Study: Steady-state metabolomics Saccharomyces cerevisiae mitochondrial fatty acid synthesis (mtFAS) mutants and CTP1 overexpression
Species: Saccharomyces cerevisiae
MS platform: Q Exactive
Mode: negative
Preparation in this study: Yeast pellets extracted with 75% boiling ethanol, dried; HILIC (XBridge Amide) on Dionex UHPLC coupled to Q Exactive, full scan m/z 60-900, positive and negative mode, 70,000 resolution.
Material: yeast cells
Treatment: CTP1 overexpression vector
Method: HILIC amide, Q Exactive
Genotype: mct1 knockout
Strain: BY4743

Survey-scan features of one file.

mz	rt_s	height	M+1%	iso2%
188.093	395	5.3e7	9	-
218.103	398	4.3e7	10	1
106.041	399	2.6e7	5	1
164.072	409	2.7e8	10	-
203.083	409	2.0e8	12	-
147.045	409	3.8e7	10	-
164.072	411	3.8e8	10	-
157.026	411	2.3e8	6	1
113.036	412	2.2e8	-	-
256.951	412	3.7e7	-	-
203.083	412	3.5e8	12	-
147.045	412	5.6e7	10	-
130.088	412	3.9e7	-	-
203.083	413	2.1e8	-	-
114.039	413	3.0e7	-	-
157.025	414	7.3e8	5	-
157.025	415	1.4e9	5	1
113.036	415	8.5e8	4	-
130.088	415	5.3e8	6	-
164.072	415	2.6e8	11	-
203.083	415	2.2e8	12	-
256.950	415	4.3e7	-	-
315.058	415	4.2e7	12	-
114.020	415	3.4e7	3	-
113.036	417	4.5e8	-	-
164.072	418	1.4e8	11	-
203.083	418	8.4e7	11	-
106.041	419	3.6e7	-	-
130.087	419	8.9e8	6	-
128.036	419	6.9e8	6	1
157.026	419	5.2e8	6	1
113.036	419	3.6e8	4	-
199.038	419	1.9e8	5	1
111.020	419	6.1e7	-	-
130.088	420	1.4e9	-	-
164.072	421	6.0e7	-	-
203.083	421	3.7e7	-	-
130.087	421	1.3e9	-	-
113.036	421	3.5e8	4	-
199.037	421	3.1e8	6	1
111.020	421	1.7e8	4	-
256.950	421	8.8e7	-	-
287.052	421	8.0e7	10	-
227.960	421	4.4e7	-	-
298.962	421	3.8e7	10	-
238.940	421	2.8e7	-	-
157.025	422	1.9e8	5	1
131.091	423	9.7e7	3	1
158.082	423	3.1e7	8	-
130.090	424	7.1e7	-	-
113.036	424	2.6e7	-	-
131.091	426	7.0e7	2	-
158.082	426	2.9e7	7	-
128.036	426	1.1e8	5	1
157.025	426	5.1e7	-	-
113.036	426	4.0e7	4	1
128.036	427	6.5e7	5	-
130.087	429	4.8e8	6	-
128.036	429	6.0e7	5	12
106.041	430	4.5e7	5	2
130.088	433	5.9e8	6	-
128.036	433	7.0e7	6	5
130.088	435	4.1e8	-	-
130.087	436	5.3e8	6	-
128.036	436	1.8e8	6	-
157.026	436	3.3e7	6	-
227.961	436	2.9e7	-	-
134.895	436	2.8e7	-	-
128.036	439	1.1e8	6	1
130.090	439	4.2e7	6	4
106.041	439	4.2e7	5	-
130.087	443	3.8e8	6	-
128.036	443	1.9e8	5	-
113.036	444	5.3e7	4	-
134.895	444	4.2e7	-	-
227.961	444	3.4e7	-	-
157.026	444	5.5e7	6	1
148.044	445	2.8e7	6	5
128.036	448	8.0e7	5	-
113.036	448	3.1e7	-	-
148.044	448	3.1e7	7	4
130.088	451	5.7e7	7	-
157.026	451	2.6e7	5	1
148.044	451	1.0e8	6	5
227.960	451	3.1e7	2	2
128.036	453	1.1e8	5	-
130.088	454	2.9e7	-	-
128.036	454	2.1e8	5	1
148.044	454	9.1e7	6	4
128.037	455	8.3e7	-	-
128.036	455	2.4e8	-	-
227.960	455	2.7e7	-	-
148.044	457	4.5e7	6	-
128.036	458	1.6e8	-	-
148.044	458	4.2e7	6	-
227.961	459	4.4e7	-	-
148.044	460	3.7e7	6	5
227.961	460	3.0e7	-	-
128.036	467	5.1e7	-	-
180.067	475	1.4e8	10	1
